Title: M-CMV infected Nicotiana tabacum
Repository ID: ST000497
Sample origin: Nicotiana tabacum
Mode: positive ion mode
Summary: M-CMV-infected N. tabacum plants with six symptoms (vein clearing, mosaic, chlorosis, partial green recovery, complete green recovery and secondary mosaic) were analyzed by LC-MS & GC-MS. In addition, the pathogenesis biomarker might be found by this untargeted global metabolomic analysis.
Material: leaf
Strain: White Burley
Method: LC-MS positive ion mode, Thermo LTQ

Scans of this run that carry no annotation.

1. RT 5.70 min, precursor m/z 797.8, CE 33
mz,intensity
463.4,100
519.4,70
779.6,26
520.4,23
518.6,18
445.4,17
464.6,16
780.6,7
761.5,6
375.4,6

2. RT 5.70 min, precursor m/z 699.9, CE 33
mz,intensity
429.4,100
357.3,38
681.4,29
375.3,6
682.3,6
430.4,4
411.5,4
269.3,4
563.5,4
447.2,3

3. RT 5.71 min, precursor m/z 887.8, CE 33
mz,intensity
607.4,100
591.5,99
608.4,44
609.5,41
869.6,29
857.8,14
592.5,14
547.5,7
283.1,7
531.5,7

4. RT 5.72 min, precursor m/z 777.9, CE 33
mz,intensity
495.5,100
523.6,38
521.5,33
497.5,23
496.5,21
522.8,10
524.6,7
719.6,7
498.5,6
595.7,2

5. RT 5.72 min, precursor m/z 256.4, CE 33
mz,intensity
101.9,100
87.9,100
116.0,55
186.1,23
129.9,21
172.2,20
158.1,17
144.1,14
200.3,14
214.2,12

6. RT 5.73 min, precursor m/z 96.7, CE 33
mz,intensity
95.9,100
96.8,17

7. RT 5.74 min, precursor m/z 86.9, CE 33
mz,intensity
86.9,100

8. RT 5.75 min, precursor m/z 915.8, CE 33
mz,intensity
659.7,100
660.6,31
659.1,16
497.5,9
753.9,7
879.9,5
754.8,3
657.7,3
405.3,2
498.5,2

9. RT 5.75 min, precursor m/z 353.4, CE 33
mz,intensity
216.8,100
334.7,77
335.5,73
321.3,51
293.6,35
279.4,35
336.6,34
317.4,32
320.4,21
312.5,19

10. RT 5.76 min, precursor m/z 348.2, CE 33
mz,intensity
331.2,100
313.6,2

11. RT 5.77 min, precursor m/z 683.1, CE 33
mz,intensity
667.5,100
668.6,60
664.7,60
425.5,55
519.5,52
405.2,49
665.8,41
650.6,32
403.3,30
347.2,30

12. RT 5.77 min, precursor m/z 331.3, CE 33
mz,intensity
313.4,100

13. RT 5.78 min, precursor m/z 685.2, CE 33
mz,intensity
353.4,100
429.0,28
354.7,16
341.2,10
358.6,5
413.1,4
430.4,3
359.9,2
429.6,2
569.4,2

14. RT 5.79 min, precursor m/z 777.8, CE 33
mz,intensity
521.6,100
497.4,51
522.6,22
498.5,11

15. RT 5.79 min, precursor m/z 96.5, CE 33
mz,intensity
95.9,100

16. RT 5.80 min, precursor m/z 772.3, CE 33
mz,intensity
493.4,100
519.4,54
494.5,19
520.5,17
492.7,12
591.7,12
491.5,11
573.6,7
313.3,6
495.6,6

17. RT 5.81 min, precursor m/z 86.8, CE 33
mz,intensity
86.9,100
86.0,6

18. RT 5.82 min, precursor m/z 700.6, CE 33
mz,intensity
683.5,100
429.3,34
357.4,15
682.7,13
681.3,10
430.2,7
443.6,2
358.5,2
374.7,1
411.7,1

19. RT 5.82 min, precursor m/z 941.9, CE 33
mz,intensity
685.5,100
659.6,96
686.6,31
660.6,25
779.7,13
523.6,7
497.5,7
780.8,5
405.2,3
905.8,3

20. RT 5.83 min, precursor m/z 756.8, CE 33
mz,intensity
483.5,100
721.6,87
500.6,83
455.4,69
738.4,65
737.3,46
456.7,29
551.6,21
478.7,21
578.7,19

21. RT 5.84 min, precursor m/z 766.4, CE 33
mz,intensity
482.6,100
587.7,63
483.5,48
602.8,32
747.0,29
584.7,27
510.6,26
449.4,20
747.8,16
492.4,14

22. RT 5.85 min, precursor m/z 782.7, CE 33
mz,intensity
519.5,100
721.7,89
502.6,67
505.6,62
520.5,30
721.1,29
763.8,21
597.9,16
764.9,16
537.6,14

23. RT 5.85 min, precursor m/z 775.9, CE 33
mz,intensity
495.5,100
521.5,44
496.5,22
522.5,9
493.6,5
523.5,2
519.4,1
520.4,1

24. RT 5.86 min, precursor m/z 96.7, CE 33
mz,intensity
95.9,100
96.9,15

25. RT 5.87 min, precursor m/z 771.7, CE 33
mz,intensity
493.5,100
519.4,47
494.5,22
491.5,20
573.6,11
520.4,11
591.6,11
521.5,8
337.4,5
492.5,4

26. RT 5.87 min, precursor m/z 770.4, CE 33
mz,intensity
493.4,100
519.6,50
491.4,30
573.7,21
591.6,18
521.6,12
337.5,10
589.6,6
591.0,4
311.4,4

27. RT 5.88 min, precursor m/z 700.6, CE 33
mz,intensity
683.4,100
429.4,53
357.2,22
681.5,18
430.5,9
663.8,5
661.8,4
680.5,3
358.7,3
375.0,3

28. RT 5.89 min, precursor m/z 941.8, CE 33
mz,intensity
685.5,100
659.7,72
686.6,29
660.6,19
779.7,10
523.6,8
780.8,6
497.5,5
906.0,5
405.4,3

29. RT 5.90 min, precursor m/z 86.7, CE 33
mz,intensity
86.9,100
86.1,7

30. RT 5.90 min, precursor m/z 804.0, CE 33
mz,intensity
521.5,100
523.5,93
522.6,30
745.6,23
524.5,22
621.7,9
519.6,2
641.9,1
525.6,1

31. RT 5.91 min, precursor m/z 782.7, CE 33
mz,intensity
747.6,100
483.5,97
509.6,53
764.2,49
577.6,35
746.5,32
765.3,27
502.6,26
491.4,24
537.6,23

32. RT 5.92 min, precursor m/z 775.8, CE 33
mz,intensity
493.5,100
495.5,41
523.5,37
494.6,19
521.5,17
524.6,9
496.6,7
522.5,5

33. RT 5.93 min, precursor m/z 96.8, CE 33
mz,intensity
96.0,100
96.9,15

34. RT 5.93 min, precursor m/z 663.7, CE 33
mz,intensity
607.5,100
551.3,62
608.6,13
495.4,9
552.4,9
496.5,1

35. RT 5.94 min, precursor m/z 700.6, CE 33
mz,intensity
683.6,100
682.9,42
429.4,34
357.4,19
681.5,12
430.3,9
375.3,5
358.4,3
431.1,2
411.5,2

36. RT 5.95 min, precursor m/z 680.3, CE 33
mz,intensity
663.4,100
423.5,3
643.9,3
339.5,2
647.9,2
661.7,2
505.6,2
491.7,2
395.5,2
422.6,2

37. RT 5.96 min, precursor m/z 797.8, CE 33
mz,intensity
519.5,100
520.4,21
617.7,3

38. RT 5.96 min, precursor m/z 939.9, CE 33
mz,intensity
659.5,100
683.6,76
660.6,30
684.6,23
777.7,10
497.5,7
521.6,6
778.8,5
405.2,3
657.7,2

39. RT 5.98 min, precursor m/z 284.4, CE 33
mz,intensity
101.9,100
87.9,85
116.0,52
186.2,41
214.3,38
200.3,36
130.1,33
228.1,30
144.1,20
172.2,19

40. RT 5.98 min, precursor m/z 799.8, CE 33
mz,intensity
520.4,100
519.4,58
521.5,18
522.6,2

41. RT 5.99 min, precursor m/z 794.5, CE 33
mz,intensity
613.7,100
614.7,88
596.6,12
595.6,12
335.4,9
758.6,5
757.6,5
336.3,3
337.4,3
333.4,3

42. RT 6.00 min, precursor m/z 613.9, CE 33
mz,intensity
595.5,100
521.6,42
503.5,26
596.7,26
539.6,24
522.7,14
337.4,12
335.4,10
489.5,9
540.7,9

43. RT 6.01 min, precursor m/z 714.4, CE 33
mz,intensity
696.5,100
534.5,19
516.6,3
551.8,2
552.6,2

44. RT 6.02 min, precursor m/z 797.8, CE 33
mz,intensity
519.5,100
520.6,19

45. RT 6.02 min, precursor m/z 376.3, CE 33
mz,intensity
359.2,100
341.5,3

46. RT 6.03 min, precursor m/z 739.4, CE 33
mz,intensity
483.5,100
719.9,53
482.5,52
557.8,41
575.8,40
510.8,17
484.5,16
720.9,16
511.8,15
465.4,14

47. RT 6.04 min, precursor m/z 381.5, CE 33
mz,intensity
363.7,100
362.9,68
123.0,20
347.4,10

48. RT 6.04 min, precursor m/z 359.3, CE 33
mz,intensity
341.4,100

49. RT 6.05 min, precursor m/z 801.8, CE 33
mz,intensity
521.5,100
522.5,24

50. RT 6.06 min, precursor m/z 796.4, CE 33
mz,intensity
519.4,100
617.6,45
599.7,10
337.4,4
761.7,2
736.8,1

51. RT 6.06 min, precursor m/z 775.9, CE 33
mz,intensity
519.6,100
497.4,42
520.6,23
498.5,8

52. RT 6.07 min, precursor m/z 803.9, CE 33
mz,intensity
522.5,100
521.5,58
523.6,20
520.8,8
524.6,5
519.5,3

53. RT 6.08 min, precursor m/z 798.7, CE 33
mz,intensity
519.4,100
618.7,51
520.5,27
617.8,15
600.7,13
521.5,4
762.5,4
337.4,3
619.7,2
599.7,2

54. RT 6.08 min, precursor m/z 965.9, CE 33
mz,intensity
683.6,100
685.7,91
684.6,30
686.6,25
803.7,12
521.5,8
523.6,6
804.8,5
681.6,4
405.4,3

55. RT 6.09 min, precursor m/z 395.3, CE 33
mz,intensity
152.9,100
264.8,21
264.1,4

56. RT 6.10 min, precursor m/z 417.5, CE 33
mz,intensity
305.2,100
399.2,8
384.4,8
175.0,6
388.5,6
306.4,4
350.4,3
210.0,3
333.7,3
399.9,3

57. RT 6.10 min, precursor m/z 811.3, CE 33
mz,intensity
417.4,100

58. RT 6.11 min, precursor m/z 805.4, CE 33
mz,intensity
520.5,100
521.5,94
524.5,63
525.6,62
523.6,38
519.6,31
522.6,26
526.8,8
606.5,4
736.8,2

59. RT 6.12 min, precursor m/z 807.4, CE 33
mz,intensity
551.6,100
788.7,54
521.5,43
549.8,42
525.3,40
526.3,37
522.7,34
260.4,33
764.6,31
769.0,30

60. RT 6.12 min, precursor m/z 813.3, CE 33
mz,intensity
417.4,100
418.4,20

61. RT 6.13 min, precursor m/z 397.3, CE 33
mz,intensity
153.0,100
154.1,48
265.9,36
265.0,26
155.1,5
264.3,3
267.0,2

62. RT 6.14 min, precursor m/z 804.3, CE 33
mz,intensity
520.6,100
524.6,87
519.6,75
523.6,52
521.5,22
525.5,16
522.7,6
526.6,1
640.7,1

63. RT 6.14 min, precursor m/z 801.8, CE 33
mz,intensity
519.4,100
523.5,87
520.5,22
524.5,22
521.5,2

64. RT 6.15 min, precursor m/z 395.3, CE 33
mz,intensity
153.0,100
265.0,26
264.2,6
152.1,5

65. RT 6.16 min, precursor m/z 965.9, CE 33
mz,intensity
681.7,100
687.6,42
682.6,30
688.7,12
803.9,8
519.5,7
804.8,5
683.7,4
525.5,4
685.6,4

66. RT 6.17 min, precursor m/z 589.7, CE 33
mz,intensity
477.5,100
533.6,95
534.6,32
421.4,29
478.5,25
422.3,6
306.3,6
365.2,4
289.2,3
250.2,3

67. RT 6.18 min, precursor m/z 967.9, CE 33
mz,intensity
681.6,100
687.7,59
683.6,58
682.6,37
688.7,18
684.6,16
803.8,9
805.8,5
519.5,5
521.6,4

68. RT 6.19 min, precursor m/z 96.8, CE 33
mz,intensity
95.9,100
96.8,39

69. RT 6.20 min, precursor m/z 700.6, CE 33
mz,intensity
683.4,100
429.4,9
681.7,8
357.3,5
680.9,2
430.6,2
519.7,1
375.2,1

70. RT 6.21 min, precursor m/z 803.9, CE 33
mz,intensity
519.5,100
525.6,35
520.6,29
526.7,7
524.8,7
523.7,4
521.6,3
522.6,1

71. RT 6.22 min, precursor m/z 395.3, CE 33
mz,intensity
153.1,100
264.9,27
264.1,5
152.3,4

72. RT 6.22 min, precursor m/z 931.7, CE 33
mz,intensity
653.6,100
681.5,48
654.5,26
682.6,15
769.7,9
491.5,7
770.8,3
519.5,3
405.3,3
347.3,2

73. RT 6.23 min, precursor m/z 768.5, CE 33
mz,intensity
589.6,100
571.6,29
733.5,6
337.3,5
489.5,5
335.3,4
311.4,4
309.4,3
491.5,2
477.5,1

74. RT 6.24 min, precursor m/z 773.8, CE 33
mz,intensity
493.5,100
519.4,51
521.4,42
495.5,36
494.5,23
520.4,13
496.5,9
522.6,8

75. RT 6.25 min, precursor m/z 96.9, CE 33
mz,intensity
95.9,100
97.0,44

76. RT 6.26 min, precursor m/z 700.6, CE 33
mz,intensity
683.6,100
429.4,44
681.5,28
357.3,22
682.8,16
430.3,7
375.2,4
358.4,3
537.6,3
411.4,3

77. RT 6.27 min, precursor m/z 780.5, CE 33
mz,intensity
763.2,100
744.5,46
518.6,42
762.6,37
591.5,35
502.6,34
507.6,32
745.8,29
482.6,29
761.7,29

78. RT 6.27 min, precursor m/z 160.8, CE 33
mz,intensity
129.0,100
143.0,6
144.0,4
161.0,4
128.0,4
142.1,2
133.0,1
117.0,1

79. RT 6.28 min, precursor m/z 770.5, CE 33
mz,intensity
589.6,100
590.6,36
571.7,26
335.4,14
572.7,12
311.4,9
733.6,5
336.3,3
337.4,3
734.6,3

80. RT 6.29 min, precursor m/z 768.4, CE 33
mz,intensity
589.6,100
571.6,30
335.4,13
311.3,10
733.4,4
337.4,2
751.4,2

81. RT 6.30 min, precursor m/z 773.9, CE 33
mz,intensity
495.4,100
519.6,51
496.4,20
520.5,12
493.4,10
491.5,4
521.6,3
523.6,1
492.5,1

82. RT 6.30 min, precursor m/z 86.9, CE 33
mz,intensity
86.9,100
85.9,4

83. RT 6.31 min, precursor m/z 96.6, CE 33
mz,intensity
97.0,100
69.1,1

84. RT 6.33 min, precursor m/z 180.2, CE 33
mz,intensity
162.9,100
134.1,70
133.0,62
135.0,16
147.8,13
132.0,12
162.0,11
160.9,6
147.0,4
150.9,4

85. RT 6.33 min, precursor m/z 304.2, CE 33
mz,intensity
287.0,100
286.4,25
199.1,23
285.5,5
270.9,3
272.0,3
111.0,3
288.8,2
290.0,1

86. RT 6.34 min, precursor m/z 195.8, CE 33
mz,intensity
163.9,100
163.1,13
181.8,4
178.0,3
177.0,3
179.1,2
181.0,2

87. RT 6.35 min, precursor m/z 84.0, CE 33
mz,intensity
83.9,100

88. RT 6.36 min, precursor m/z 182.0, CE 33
mz,intensity
150.1,100
134.0,60
133.0,29
167.9,25
135.0,23
149.2,14
163.0,7
164.1,5
167.3,5
136.1,3

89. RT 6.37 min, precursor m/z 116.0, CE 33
mz,intensity
83.9,100
116.0,83
96.8,10
83.0,3
69.9,3
97.9,2
87.9,2
87.0,2
55.7,2
98.9,1

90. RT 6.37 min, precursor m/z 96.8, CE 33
mz,intensity
96.8,100
68.8,1
79.0,1

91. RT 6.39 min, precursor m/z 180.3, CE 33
mz,intensity
134.0,100
133.1,93
163.1,88
135.0,21
162.3,19
132.0,13
148.0,13
161.1,8
165.9,3
180.1,3

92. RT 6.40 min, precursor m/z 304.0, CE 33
mz,intensity
286.9,100
199.1,22
286.2,13
272.0,3
271.0,3
285.2,3
111.1,2
288.8,2
289.8,2

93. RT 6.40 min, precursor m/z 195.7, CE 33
mz,intensity
163.9,100
181.9,4
177.0,2
178.0,1

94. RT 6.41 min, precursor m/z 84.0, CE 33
mz,intensity
83.8,100
83.0,1

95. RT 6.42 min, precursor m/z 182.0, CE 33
mz,intensity
134.0,100
149.9,68
133.1,50
135.0,34
167.9,13
149.1,10
163.1,10
164.2,8
136.0,6
167.3,4

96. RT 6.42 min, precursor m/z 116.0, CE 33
mz,intensity
83.9,100
115.9,95
97.0,8
83.0,3
86.9,2
69.8,2
97.9,2
88.0,2
99.0,1
56.0,1

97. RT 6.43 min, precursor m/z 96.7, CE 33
mz,intensity
96.8,100
69.1,1

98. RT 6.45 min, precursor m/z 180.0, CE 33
mz,intensity
163.1,100
132.9,68
133.9,45
132.0,19
162.2,18
135.0,12
148.0,7
161.1,7
151.1,6
146.9,3

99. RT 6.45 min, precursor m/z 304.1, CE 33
mz,intensity
286.8,100
199.0,20
285.4,3
270.8,2
271.9,2
110.9,2
289.9,1

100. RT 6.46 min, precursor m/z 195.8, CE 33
mz,intensity
164.0,100
181.7,5
178.0,2
177.0,2
179.0,1

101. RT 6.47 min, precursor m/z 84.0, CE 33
mz,intensity
83.8,100

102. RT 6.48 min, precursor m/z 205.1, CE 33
mz,intensity
187.1,100
186.0,62
170.0,26
149.0,11
169.0,11
188.1,5
159.1,4
174.1,2
135.1,2
171.9,2

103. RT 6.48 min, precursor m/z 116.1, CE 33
mz,intensity
83.9,100
116.0,84
96.9,7
86.9,2
97.9,2
87.9,2
70.0,2
55.9,1

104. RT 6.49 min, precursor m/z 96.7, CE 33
mz,intensity
96.9,100
69.0,1

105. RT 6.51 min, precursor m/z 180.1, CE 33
mz,intensity
163.0,100
133.0,72
134.1,54
132.0,15
135.2,13
162.2,10
161.1,8
151.0,4
147.9,3
146.8,3

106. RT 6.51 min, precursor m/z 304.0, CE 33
mz,intensity
286.8,100
199.1,22
286.1,8
285.3,3
271.0,3
110.9,2
271.8,2
289.8,1

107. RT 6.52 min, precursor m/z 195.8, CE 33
mz,intensity
163.9,100
163.2,9
181.7,5
177.9,2
177.0,2
181.1,1
179.0,1

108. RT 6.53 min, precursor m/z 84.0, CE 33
mz,intensity
84.0,100

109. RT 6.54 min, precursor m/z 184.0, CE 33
mz,intensity
166.0,100
167.0,91
165.1,52
104.9,28
136.1,24
151.8,14
135.0,13
150.9,12
149.0,12
137.1,11

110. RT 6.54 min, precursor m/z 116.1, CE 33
mz,intensity
83.9,100
115.9,88
96.8,8
86.9,3
87.9,2
97.9,2
70.0,2
55.9,1
68.9,1

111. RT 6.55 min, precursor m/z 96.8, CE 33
mz,intensity
96.9,100
69.1,1

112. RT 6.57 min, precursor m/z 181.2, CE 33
mz,intensity
133.9,100
133.0,67
163.1,40
135.0,31
149.0,11
162.1,8
164.2,6
132.0,5
161.1,3
136.0,2

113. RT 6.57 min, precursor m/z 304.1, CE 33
mz,intensity
286.8,100
199.1,17
285.4,2
111.0,2
272.0,1

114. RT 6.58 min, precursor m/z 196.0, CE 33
mz,intensity
163.8,100
181.8,5
178.0,1
181.2,1
177.1,1

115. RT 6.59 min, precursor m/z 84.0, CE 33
mz,intensity
83.8,100

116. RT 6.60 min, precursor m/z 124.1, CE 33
mz,intensity
107.0,100
124.0,63
67.9,7
106.0,6
94.9,3
79.0,1

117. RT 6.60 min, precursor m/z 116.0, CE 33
mz,intensity
84.0,100
115.9,81
96.9,10
83.2,3
87.1,3
97.9,2
88.0,2
69.9,2
55.9,1
68.8,1

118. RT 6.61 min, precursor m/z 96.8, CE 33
mz,intensity
96.8,100
78.9,1
